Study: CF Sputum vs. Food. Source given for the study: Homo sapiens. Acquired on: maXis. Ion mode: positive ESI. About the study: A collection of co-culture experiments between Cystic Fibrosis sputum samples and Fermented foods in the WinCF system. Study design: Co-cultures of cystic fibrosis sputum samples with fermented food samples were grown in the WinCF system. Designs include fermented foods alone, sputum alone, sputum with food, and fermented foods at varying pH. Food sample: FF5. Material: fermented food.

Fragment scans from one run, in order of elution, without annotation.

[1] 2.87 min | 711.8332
86.0590: 12,
133.0580: 11,
223.0940: 14,
256.1275: 12,
286.1417: 42,
344.1824: 10,
348.2658: 14,
382.6819: 17,
416.1931: 10,
427.6912: 11,
431.2050: 14,
431.7169: 11,
456.2092: 100,
456.2762: 14,
457.2093: 27,
459.8158: 11,
466.2618: 12,
479.7543: 12,
484.2274: 16,
500.2769: 11,
543.7066: 16,
553.6942: 11,
558.9266: 10,
561.2458: 11,
570.7655: 11,
613.1002: 10,
617.7850: 13,
617.9481: 15,
618.3138: 13,
624.9500: 12,
627.3012: 12,
631.3019: 11,
643.7692: 12,
651.2756: 12,
684.3046: 16,
711.8284: 45

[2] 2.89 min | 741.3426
105.0676: 12,
134.9820: 16,
155.0787: 13,
170.0251: 12,
203.1005: 12,
226.1221: 18,
228.0981: 16,
248.1423: 11,
255.1489: 13,
273.1544: 12,
312.1367: 13,
389.1999: 12,
396.1865: 12,
397.2252: 12,
414.2020: 15,
425.1753: 12,
436.1896: 14,
438.7507: 14,
451.2273: 27,
458.8152: 12,
515.2118: 23,
554.2656: 13,
558.2506: 20,
575.7539: 13,
582.5948: 12,
589.7271: 16,
611.2811: 12,
649.1626: 14,
653.6525: 16,
677.3187: 27,
677.8226: 13,
678.3192: 17,
679.3413: 16,
694.9524: 12,
733.8295: 12,
741.3464: 100

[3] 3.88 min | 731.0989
109.0658: 18,
142.9364: 12,
159.0771: 12,
177.0503: 11,
226.1178: 10,
232.0689: 11,
261.0171: 21,
276.7766: 12,
298.0922: 18,
339.1816: 18,
354.1367: 11,
355.0658: 16,
356.0625: 11,
357.0801: 18,
362.2044: 17,
365.1667: 16,
377.0463: 100,
377.0883: 17,
378.0541: 22,
379.0403: 26,
380.0422: 11,
380.0965: 11,
394.0222: 11,
399.0318: 19,
407.0586: 12,
451.5119: 12,
452.0527: 19,
453.1903: 13,
470.2492: 10,
492.7108: 13,
512.9735: 13,
540.0421: 13,
540.3235: 12,
625.1835: 12,
641.0736: 11,
728.2982: 11

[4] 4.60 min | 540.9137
114.1031: 12,
146.0595: 12,
152.9987: 16,
153.0185: 15,
163.1241: 15,
167.0702: 15,
181.0647: 17,
182.0707: 17,
183.0732: 13,
192.0620: 16,
200.9622: 15,
202.9551: 17,
209.1134: 15,
209.1996: 16,
210.0667: 22,
219.1127: 13,
230.0386: 13,
277.1606: 13,
293.0994: 13,
298.0410: 16,
305.8717: 13,
317.1258: 14,
317.7137: 15,
342.2088: 12,
352.9505: 100,
354.9443: 65,
355.9438: 13,
379.0324: 84,
380.0358: 36,
381.0295: 70,
382.0361: 41,
399.1687: 13,
444.9394: 20,
446.9452: 13,
538.9158: 50,
540.9189: 50

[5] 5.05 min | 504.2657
86.0553: 10,
119.0846: 12,
148.9953: 11,
180.0838: 19,
219.1744: 11,
233.1390: 9,
238.2046: 14,
265.1481: 14,
267.0515: 12,
279.0864: 10,
290.1086: 12,
298.1505: 9,
301.1338: 15,
319.0186: 14,
327.1146: 8,
328.2481: 9,
337.2076: 9,
337.2623: 8,
360.2109: 12,
376.0921: 7,
377.2533: 10,
385.0108: 9,
412.9229: 9,
413.2880: 9,
450.2287: 8,
460.2719: 8,
460.3103: 10,
463.2449: 9,
466.9960: 9,
479.2928: 7,
486.2591: 10,
488.2995: 11,
489.3411: 14,
490.0097: 9,
502.2653: 7,
504.2684: 100

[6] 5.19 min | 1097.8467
354.9449: 4,
538.9161: 43,
539.9169: 21,
540.9147: 100,
541.9177: 27,
542.9130: 54,
543.9142: 12,
560.8973: 20,
561.9027: 6,
562.8961: 18

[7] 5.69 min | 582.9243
113.0945: 11,
132.0996: 15,
141.0014: 14,
152.9988: 19,
168.9952: 17,
174.1187: 12,
186.8283: 12,
202.9490: 13,
209.0040: 14,
210.0668: 12,
263.1355: 16,
266.1883: 14,
275.0333: 12,
275.7062: 12,
288.2975: 15,
299.0953: 12,
299.1572: 14,
313.2014: 14,
337.1675: 12,
352.9500: 50,
353.0266: 13,
354.9498: 53,
356.9479: 19,
363.1980: 12,
378.2696: 11,
379.0341: 27,
380.0380: 12,
381.0288: 52,
382.0795: 12,
458.4742: 12,
460.9803: 12,
491.1871: 16,
538.9139: 24,
540.9128: 100,
541.9133: 26,
542.9125: 67

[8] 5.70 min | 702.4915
133.0626: 5,
165.8288: 5,
207.0659: 5,
239.1598: 4,
256.8725: 4,
285.1362: 4,
288.2905: 100,
289.2934: 25,
290.2670: 12,
291.3153: 4,
350.1046: 4,
386.8893: 4,
437.1903: 4,
438.1998: 6,
449.0823: 4,
496.3534: 4,
654.8570: 4

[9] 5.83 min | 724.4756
126.1387: 8,
164.9188: 7,
181.0591: 9,
183.1756: 9,
184.0744: 7,
213.1282: 9,
214.0462: 8,
274.8919: 9,
288.2883: 15,
296.2184: 11,
303.2204: 7,
304.2867: 8,
311.1438: 11,
317.2606: 7,
320.0176: 8,
321.1423: 7,
330.2830: 8,
343.1708: 7,
344.1092: 7,
352.9450: 7,
371.0826: 7,
404.9844: 7,
437.1933: 100,
437.2616: 7,
438.2027: 35,
439.1968: 11,
446.1517: 9,
447.1221: 10,
487.3521: 7,
498.2718: 7,
533.2734: 7,
536.2291: 7,
551.9051: 8,
627.0846: 7,
659.4135: 10,
699.5508: 7

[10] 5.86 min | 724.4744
104.0573: 9,
119.0803: 7,
149.8580: 8,
184.0697: 7,
214.0984: 9,
216.8587: 9,
250.0717: 8,
253.1143: 11,
277.2101: 8,
288.2872: 9,
295.2267: 8,
304.2673: 7,
324.1734: 7,
328.8824: 9,
335.0030: 7,
339.2550: 9,
348.9266: 8,
352.8549: 7,
365.1061: 7,
367.1448: 9,
395.2070: 7,
419.2363: 11,
423.1731: 8,
435.2308: 8,
437.1934: 100,
438.1965: 51,
438.2509: 14,
440.9934: 7,
444.1087: 8,
445.8951: 10,
472.1870: 8,
489.7636: 8,
508.2798: 10,
519.8172: 9,
578.2031: 8,
606.5521: 8

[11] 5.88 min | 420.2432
118.0824: 24,
121.0602: 21,
133.0649: 31,
135.0026: 24,
142.9360: 49,
149.0221: 16,
153.1242: 32,
164.9315: 22,
194.1973: 22,
195.0889: 25,
199.1061: 19,
205.0627: 16,
218.1486: 20,
222.0739: 22,
229.1439: 25,
235.1832: 24,
244.2652: 26,
251.1605: 22,
256.2708: 26,
264.2686: 30,
271.0883: 26,
284.1201: 21,
296.8444: 21,
306.2017: 28,
317.1539: 18,
317.2531: 18,
324.1375: 19,
331.0923: 18,
337.2004: 33,
339.2133: 33,
361.2383: 23,
377.1492: 22,
401.2204: 22,
404.2402: 17,
418.2559: 17,
420.2411: 100

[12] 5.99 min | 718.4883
304.2849: 100,
305.2874: 17,
306.2920: 5,
339.2507: 11

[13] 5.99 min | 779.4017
166.1645: 7,
184.0732: 7,
211.1305: 9,
271.2785: 11,
279.7912: 9,
299.2744: 6,
303.2306: 100,
304.2317: 18,
305.1316: 7,
305.2245: 7,
316.2734: 8,
317.2946: 7,
318.2136: 7,
319.1966: 6,
321.2506: 8,
322.2368: 7,
351.6837: 6,
363.2060: 7,
369.9385: 6,
397.2649: 8,
416.3073: 7,
417.1716: 8,
423.1857: 7,
424.0040: 7,
425.0934: 6,
437.1949: 14,
438.1952: 6,
439.1672: 10,
453.2078: 6,
465.2629: 7,
514.3933: 6,
530.0054: 8,
564.1559: 7,
599.5137: 6,
701.9185: 8,
723.5432: 6

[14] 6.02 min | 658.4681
97.1008: 4,
98.9804: 5,
119.0912: 5,
127.1363: 5,
141.1290: 5,
157.1252: 5,
221.2010: 6,
226.2544: 6,
244.2628: 100,
245.2671: 25,
246.2773: 5,
247.0913: 5,
272.6946: 5,
279.1199: 4,
288.2025: 4,
299.1471: 4,
303.2227: 6,
315.1466: 5,
319.6833: 4,
335.2142: 5,
337.2298: 5,
339.2523: 6,
340.2465: 7,
429.1728: 4,
429.9185: 4,
436.8083: 6,
437.1898: 12,
441.3067: 4,
477.0851: 4,
507.1200: 5,
569.0719: 4,
570.8325: 4,
581.0748: 4

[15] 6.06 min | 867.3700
128.0545: 13,
137.1381: 14,
169.0956: 10,
303.1931: 13,
304.8082: 13,
321.2378: 12,
342.8155: 10,
377.0563: 10,
389.0464: 11,
435.2342: 11,
437.1921: 40,
438.1870: 18,
439.1415: 13,
448.9514: 13,
449.1494: 10,
453.1658: 100,
454.1702: 75,
455.1747: 28,
456.1741: 11,
457.2234: 12,
493.3550: 11,
511.0751: 10,
519.1688: 15,
545.9891: 10,
603.5334: 12,
604.5754: 11,
605.5456: 33,
606.6152: 14,
655.2839: 13,
658.9731: 10,
672.7660: 11,
696.6559: 12,
765.2496: 11,
772.1165: 13,
823.4095: 10,
864.5697: 10

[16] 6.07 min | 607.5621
68.0456: 10,
116.0691: 12,
136.0810: 9,
142.9377: 11,
155.0092: 10,
192.0921: 10,
195.0966: 11,
216.9288: 12,
231.0434: 9,
252.9844: 12,
256.2677: 11,
295.7766: 11,
302.2593: 10,
303.2554: 10,
304.2850: 100,
305.2869: 20,
307.2249: 17,
311.1186: 10,
316.2446: 11,
317.2882: 10,
337.2341: 16,
343.1983: 10,
346.9315: 10,
361.1927: 11,
382.1958: 11,
386.6623: 16,
388.2156: 10,
410.2732: 9,
416.1808: 10,
422.9765: 11,
435.1972: 10,
437.1942: 21,
476.5809: 9,
480.9085: 10,
499.0227: 11,
555.0934: 11

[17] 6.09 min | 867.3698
193.0605: 9,
251.1574: 6,
295.1960: 6,
300.8478: 10,
311.2136: 7,
332.2436: 6,
344.2121: 7,
373.4602: 8,
381.1981: 9,
397.0942: 6,
437.1946: 30,
438.1988: 8,
453.1677: 100,
453.2548: 8,
454.0204: 6,
454.1678: 39,
455.1620: 10,
456.1916: 7,
457.3896: 7,
468.2989: 8,
508.2485: 8,
551.1249: 6,
571.5877: 6,
592.5251: 7,
603.0129: 6,
603.5207: 9,
604.5662: 6,
605.5479: 14,
606.5583: 6,
658.9586: 6,
679.0332: 7,
691.3149: 6,
779.5421: 6,
814.0994: 7,
835.3864: 6,
853.4429: 6

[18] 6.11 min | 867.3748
129.0532: 12,
155.9862: 10,
157.0954: 9,
177.0559: 12,
282.1471: 12,
292.9023: 9,
303.2303: 11,
336.2598: 9,
362.1538: 10,
393.2302: 9,
393.3011: 9,
424.9134: 8,
437.1973: 33,
438.2063: 14,
445.0776: 11,
453.1660: 100,
453.2393: 13,
453.9024: 8,
454.0421: 11,
454.1014: 8,
454.1668: 38,
501.1487: 12,
503.1309: 11,
504.9249: 9,
527.1630: 9,
559.0780: 9,
603.5345: 11,
604.5273: 9,
605.5397: 26,
606.5564: 9,
607.5604: 14,
717.6313: 11,
749.8394: 10,
776.0782: 9,
817.5808: 10,
864.9458: 10

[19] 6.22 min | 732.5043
85.1045: 5,
120.0867: 4,
125.1313: 6,
127.0890: 4,
135.0788: 4,
184.0736: 37,
185.0742: 6,
237.1014: 4,
265.2541: 4,
277.6933: 5,
282.2764: 9,
288.1110: 5,
300.2906: 15,
316.2828: 4,
316.3200: 55,
317.2848: 5,
317.3225: 12,
317.7771: 4,
318.2995: 100,
319.3030: 26,
319.3417: 6,
332.9430: 5,
339.2504: 8,
345.4225: 4,
355.2297: 4,
403.1217: 5,
415.2172: 7,
437.1954: 18,
438.1948: 15,
478.9359: 4,
491.1368: 4,
589.5464: 4,
591.5862: 5,
593.0715: 4,
650.3879: 4

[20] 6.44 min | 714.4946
104.1060: 7,
123.1184: 6,
136.1160: 5,
141.1573: 6,
166.8876: 5,
211.2113: 12,
220.1114: 5,
221.2187: 6,
264.2946: 6,
265.2529: 8,
273.1116: 6,
281.2127: 7,
282.2791: 100,
282.7615: 5,
282.8982: 8,
283.2831: 27,
283.3334: 7,
296.1668: 6,
300.2856: 14,
301.2978: 9,
303.3008: 6,
308.2924: 6,
310.1556: 6,
318.8450: 6,
338.2439: 10,
339.2531: 6,
340.1564: 6,
351.1880: 7,
359.2239: 6,
374.2328: 7,
393.1865: 8,
398.7439: 6,
404.8202: 5,
437.1935: 16,
453.0596: 5,
577.5135: 12

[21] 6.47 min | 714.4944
135.0834: 7,
165.1638: 7,
211.1966: 6,
243.2254: 7,
252.2610: 6,
275.1123: 9,
282.2781: 100,
282.3348: 10,
283.2818: 19,
297.1354: 8,
300.2892: 13,
302.2870: 8,
308.2902: 6,
326.2020: 6,
335.2574: 6,
339.2555: 12,
341.9826: 7,
343.2057: 6,
352.1642: 7,
352.9667: 9,
361.2278: 8,
365.1020: 6,
371.2060: 6,
373.2327: 8,
374.2362: 8,
383.2069: 7,
384.1960: 7,
417.2927: 6,
437.1913: 14,
437.2178: 8,
462.3200: 7,
510.2846: 6,
575.5051: 9,
577.5242: 17,
604.9861: 6,
623.3755: 7

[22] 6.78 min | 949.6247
104.1085: 14,
184.0731: 6,
459.2448: 5,
496.3394: 100,
497.3464: 26,
498.2605: 5,
518.3226: 5

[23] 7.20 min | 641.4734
138.0546: 9,
184.0751: 15,
185.0688: 8,
188.0951: 11,
203.0693: 9,
207.1803: 8,
241.0109: 8,
264.2670: 12,
272.1530: 11,
280.2399: 11,
311.3151: 9,
313.0431: 10,
316.3861: 9,
321.2488: 25,
340.1561: 8,
340.1855: 8,
340.2155: 9,
341.2032: 31,
341.3049: 17,
342.2289: 9,
343.2211: 100,
344.1345: 10,
344.2250: 49,
344.9757: 9,
345.2050: 8,
345.2357: 9,
346.3275: 11,
347.1575: 9,
347.2138: 16,
366.1740: 8,
368.1737: 10,
385.2449: 8,
427.0295: 8,
457.1556: 9,
541.3545: 9,
560.3373: 15

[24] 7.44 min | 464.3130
95.1207: 37,
109.0990: 39,
110.0708: 47,
121.0602: 35,
127.0353: 58,
129.0574: 40,
132.0784: 35,
133.0809: 36,
135.1158: 43,
150.0697: 35,
161.0992: 62,
163.0376: 49,
165.1204: 51,
176.9683: 36,
179.1407: 36,
184.0708: 37,
199.0751: 36,
203.9568: 43,
207.1402: 46,
215.0824: 34,
248.2391: 37,
251.1761: 34,
252.2925: 55,
277.2165: 55,
295.1752: 38,
302.2801: 43,
319.2920: 41,
346.3394: 35,
386.2993: 38,
392.2209: 100,
394.3338: 44,
410.1887: 34,
420.1074: 44,
446.3398: 40,
447.1759: 34,
460.2292: 41

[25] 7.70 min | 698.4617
83.0506: 6,
123.0833: 4,
161.0946: 4,
184.0741: 100,
185.0775: 10,
186.0776: 9,
219.2191: 5,
222.0857: 7,
237.1299: 6,
254.1438: 5,
265.2487: 7,
281.8936: 5,
282.1774: 5,
283.2636: 11,
284.2701: 5,
300.7071: 6,
339.2151: 5,
341.1175: 8,
346.1998: 4,
351.1588: 4,
354.1376: 8,
357.2390: 5,
362.1541: 5,
378.2691: 5,
391.2443: 4,
397.2670: 6,
399.1632: 5,
399.2661: 6,
401.1952: 4,
438.2394: 6,
440.3461: 5,
493.7850: 5,
537.3489: 6,
537.4009: 5,
560.3953: 5,
664.4598: 10

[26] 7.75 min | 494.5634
58.0783: 10,
104.1059: 11,
111.1203: 8,
124.0220: 8,
125.0246: 13,
135.0788: 10,
153.0602: 8,
155.0117: 10,
166.0925: 9,
184.0704: 14,
184.0965: 8,
186.0707: 7,
189.0079: 7,
214.0313: 8,
216.0602: 7,
244.0570: 8,
256.1624: 7,
259.1810: 9,
270.3145: 8,
281.2457: 9,
289.1884: 10,
291.1388: 8,
292.0587: 7,
293.2488: 8,
299.0711: 8,
303.8269: 8,
307.0474: 10,
313.1028: 9,
324.3252: 9,
355.3224: 43,
356.3222: 16,
379.7748: 8,
435.2803: 7,
492.3666: 8,
492.5916: 12,
494.5664: 100

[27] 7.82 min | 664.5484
98.1023: 7,
99.0457: 7,
111.1161: 6,
130.0893: 7,
184.0711: 15,
191.0962: 6,
212.0961: 7,
252.2686: 6,
257.2678: 7,
264.2686: 28,
266.2713: 7,
280.2633: 8,
282.2755: 6,
285.1329: 8,
318.2133: 9,
321.0030: 9,
321.2401: 79,
322.2439: 13,
324.0195: 7,
343.2184: 10,
364.2158: 7,
364.2461: 11,
364.2811: 6,
365.1450: 7,
365.2398: 14,
365.2682: 10,
366.2983: 100,
367.2111: 6,
367.2986: 21,
367.3361: 7,
377.2651: 6,
471.8976: 7,
477.3650: 7,
502.5035: 9,
521.5153: 12,
630.4384: 6

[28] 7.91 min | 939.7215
112.8855: 7,
164.9164: 7,
179.0319: 8,
184.0689: 8,
204.0832: 10,
221.1363: 7,
223.1626: 7,
283.2633: 6,
306.8737: 6,
309.1903: 6,
317.1614: 6,
321.2372: 15,
322.0085: 6,
337.2957: 6,
338.2748: 6,
343.1327: 7,
343.2218: 100,
343.2846: 8,
344.2245: 33,
366.1473: 6,
384.3837: 6,
396.2830: 6,
587.5571: 6,
599.2267: 6,
619.5659: 6,
641.4712: 15,
642.5007: 6,
643.2457: 6,
644.4013: 5,
648.5957: 6,
652.6165: 6,
725.4910: 6,
760.5767: 7,
788.5989: 6,
830.5451: 7,
839.6499: 8

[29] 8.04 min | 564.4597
85.0276: 14,
88.0734: 12,
119.0897: 13,
126.0493: 12,
175.1117: 15,
184.0752: 16,
185.0717: 11,
219.1746: 12,
235.1986: 14,
235.9064: 14,
238.2540: 15,
251.1322: 12,
252.0592: 12,
264.2716: 35,
267.1103: 14,
270.2779: 57,
271.2900: 26,
279.2029: 13,
280.1999: 12,
282.2790: 19,
289.2935: 17,
311.2523: 16,
321.2113: 48,
322.2580: 12,
323.2164: 12,
325.1585: 11,
331.1829: 13,
356.2612: 12,
382.2638: 17,
413.2020: 16,
526.4097: 14,
546.4470: 24,
547.4586: 12,
562.4412: 12,
562.5246: 14,
564.4625: 100

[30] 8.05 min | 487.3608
86.0996: 13,
87.1004: 11,
122.0970: 9,
134.0969: 13,
142.1201: 13,
146.1172: 10,
165.0185: 8,
172.1024: 10,
184.0768: 22,
222.0681: 9,
235.1346: 12,
251.1921: 11,
252.1381: 13,
259.2805: 8,
265.1419: 9,
273.1149: 9,
278.1841: 8,
282.1735: 10,
296.2900: 10,
297.2968: 11,
299.1917: 8,
310.2606: 8,
313.2755: 8,
321.2311: 9,
389.3253: 12,
393.2574: 8,
401.3361: 9,
406.3053: 10,
415.2937: 9,
426.2375: 10,
439.2337: 9,
445.2784: 10,
472.4060: 11,
478.3320: 10,
485.4359: 10,
487.3600: 100

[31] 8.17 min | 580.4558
82.0625: 15,
86.0923: 14,
95.0899: 13,
100.0514: 12,
104.0655: 15,
110.0377: 14,
141.1291: 14,
163.1496: 14,
181.0511: 15,
183.1434: 14,
184.0719: 27,
191.1075: 13,
209.1740: 12,
213.1486: 19,
239.1049: 15,
249.1895: 15,
252.0942: 12,
263.1069: 16,
268.2618: 17,
270.2776: 70,
271.2828: 19,
283.2266: 17,
290.1363: 16,
303.2215: 13,
315.2281: 13,
316.9492: 15,
321.0783: 12,
321.2043: 100,
322.2067: 18,
426.2708: 13,
443.3138: 12,
467.3536: 13,
501.3662: 36,
529.2142: 14,
562.2739: 12,
580.4590: 56

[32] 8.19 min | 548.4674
46.9132: 11,
76.9879: 12,
100.1090: 10,
102.0927: 34,
125.0026: 13,
135.1160: 11,
141.0039: 12,
165.1105: 12,
184.0720: 28,
199.0419: 11,
203.8493: 11,
207.1234: 13,
219.1728: 52,
220.1815: 31,
230.1503: 10,
237.1508: 10,
240.1233: 14,
245.0802: 10,
251.1167: 11,
256.1661: 10,
270.2827: 97,
271.2845: 17,
283.2767: 10,
286.3126: 11,
289.3072: 12,
291.2296: 13,
293.2133: 11,
296.2012: 14,
305.2061: 19,
344.2014: 12,
377.2694: 15,
492.4028: 11,
530.4495: 11,
534.1919: 11,
545.1685: 13,
548.4672: 100

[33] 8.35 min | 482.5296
88.0360: 8,
90.9773: 9,
102.0635: 10,
103.0317: 8,
105.0716: 10,
121.0624: 8,
129.0991: 11,
132.1018: 9,
139.0842: 8,
139.1006: 11,
184.0737: 18,
186.0844: 9,
189.1266: 8,
198.1172: 8,
213.0670: 8,
213.1396: 8,
215.0916: 8,
223.0674: 10,
227.2672: 10,
230.2598: 8,
237.0771: 12,
254.2806: 19,
259.2449: 9,
269.2978: 12,
282.3103: 8,
327.2299: 9,
380.3719: 9,
384.3138: 14,
443.2588: 8,
465.3498: 15,
466.3436: 20,
466.4509: 12,
467.3615: 13,
480.2728: 8,
480.5480: 8,
482.5305: 100

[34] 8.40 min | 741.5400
95.0883: 4,
184.0735: 30,
203.1846: 5,
204.0838: 6,
306.2799: 10,
313.2739: 6,
337.2756: 5,
361.2726: 5,
558.4780: 8,
599.5021: 13,
600.5002: 4,
601.5255: 5,
603.5342: 100,
603.6660: 5,
604.5365: 25,
605.5450: 5,
682.4757: 6,
683.4975: 7,
741.5481: 8

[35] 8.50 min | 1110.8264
184.0747: 8,
186.1739: 5,
206.0860: 5,
230.1411: 6,
278.3068: 6,
366.1383: 6,
407.1351: 5,
541.3132: 5,
578.5474: 7,
587.5903: 5,
610.5635: 5,
620.2780: 6,
628.3739: 5,
640.6332: 6,
723.4886: 17,
725.5377: 8,
725.5699: 8,
742.5731: 5,
750.3448: 5,
754.5870: 5,
756.5485: 7,
778.5469: 6,
780.7137: 5,
781.6107: 6,
782.5671: 94,
783.2708: 5,
783.5688: 100,
783.6516: 12,
784.0665: 5,
784.5789: 23,
785.6030: 11,
786.5707: 6,
800.4993: 6,
810.5920: 8,
811.6093: 6,
863.7643: 5

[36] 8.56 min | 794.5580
97.1026: 11,
105.0756: 13,
109.0998: 20,
184.0734: 100,
185.0770: 22,
186.0753: 17,
204.0852: 11,
238.1801: 12,
264.2713: 14,
269.1672: 11,
338.2591: 11,
341.2931: 18,
341.3023: 16,
419.2849: 12,
494.5729: 17,
495.4066: 11,
518.4880: 24,
535.4316: 57,
536.4415: 18,
549.4459: 11,
599.4915: 11,
605.5507: 23,
606.5528: 39,
617.5068: 21,
618.5182: 15,
619.5175: 12,
635.5314: 13,
636.5209: 12,
651.4785: 11,
653.5467: 80,
654.5594: 28,
655.5437: 11,
676.4651: 14,
698.5606: 12,
739.4507: 20,
758.5177: 12

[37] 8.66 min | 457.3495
81.0697: 7,
86.0978: 11,
97.1028: 10,
106.0746: 9,
137.0988: 7,
139.0797: 10,
149.0199: 8,
167.1474: 12,
170.0926: 9,
171.1347: 8,
179.1038: 7,
184.0737: 11,
189.1696: 8,
197.0780: 10,
210.0949: 9,
213.0412: 7,
213.1515: 8,
251.2333: 9,
264.2754: 8,
265.2425: 7,
276.2780: 8,
281.1429: 8,
287.1407: 10,
288.0374: 9,
308.3276: 8,
312.2914: 8,
317.1792: 9,
334.2798: 7,
343.2543: 7,
346.2513: 9,
353.2812: 11,
355.3016: 7,
395.3379: 9,
413.1822: 8,
415.3001: 7,
457.3498: 100

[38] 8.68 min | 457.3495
82.0678: 10,
109.1054: 10,
112.0506: 9,
114.0542: 10,
137.0475: 9,
154.1665: 9,
167.9938: 9,
173.1365: 13,
182.0123: 10,
184.0683: 11,
203.1487: 10,
226.1209: 9,
229.1560: 10,
237.0863: 10,
238.1434: 9,
248.1986: 9,
284.3380: 10,
286.2518: 10,
289.1683: 11,
292.3341: 11,
296.3070: 13,
309.3343: 12,
311.0488: 9,
316.3156: 11,
317.2528: 9,
342.3007: 9,
354.3015: 9,
354.3427: 10,
370.2059: 11,
372.9072: 10,
376.3044: 10,
383.3512: 10,
436.4800: 10,
438.3258: 10,
454.4991: 9,
457.3457: 100

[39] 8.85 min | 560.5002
85.0991: 5,
124.1107: 7,
131.0638: 5,
146.0667: 6,
185.0797: 6,
205.1397: 5,
209.1536: 6,
247.1600: 5,
259.1684: 5,
259.9915: 5,
264.1394: 6,
265.1495: 6,
270.2804: 17,
284.2944: 6,
291.2020: 4,
293.1538: 4,
298.2946: 5,
305.2823: 5,
312.3298: 5,
323.2293: 7,
338.1978: 6,
338.3440: 5,
375.8997: 4,
381.1904: 5,
388.1220: 4,
407.3718: 4,
409.3360: 5,
413.2585: 6,
423.3859: 4,
430.9948: 4,
501.5131: 5,
508.3932: 8,
515.3808: 6,
529.3371: 5,
541.2716: 5,
560.5016: 100

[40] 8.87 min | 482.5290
85.0991: 8,
110.0688: 7,
117.0715: 6,
145.0810: 14,
149.1337: 5,
170.0561: 9,
179.1807: 6,
184.0697: 6,
196.1301: 6,
197.1141: 6,
199.1005: 7,
207.1289: 7,
226.2589: 7,
235.0553: 6,
237.1659: 9,
243.2132: 5,
254.2820: 25,
255.2896: 6,
258.2776: 17,
266.0943: 6,
266.1559: 6,
268.3038: 8,
282.3177: 8,
283.0289: 7,
283.3199: 6,
320.3160: 7,
321.0386: 7,
322.3474: 5,
332.1457: 6,
375.3409: 6,
404.3242: 6,
417.4230: 6,
447.3528: 5,
464.5168: 18,
465.5183: 9,
482.5289: 100
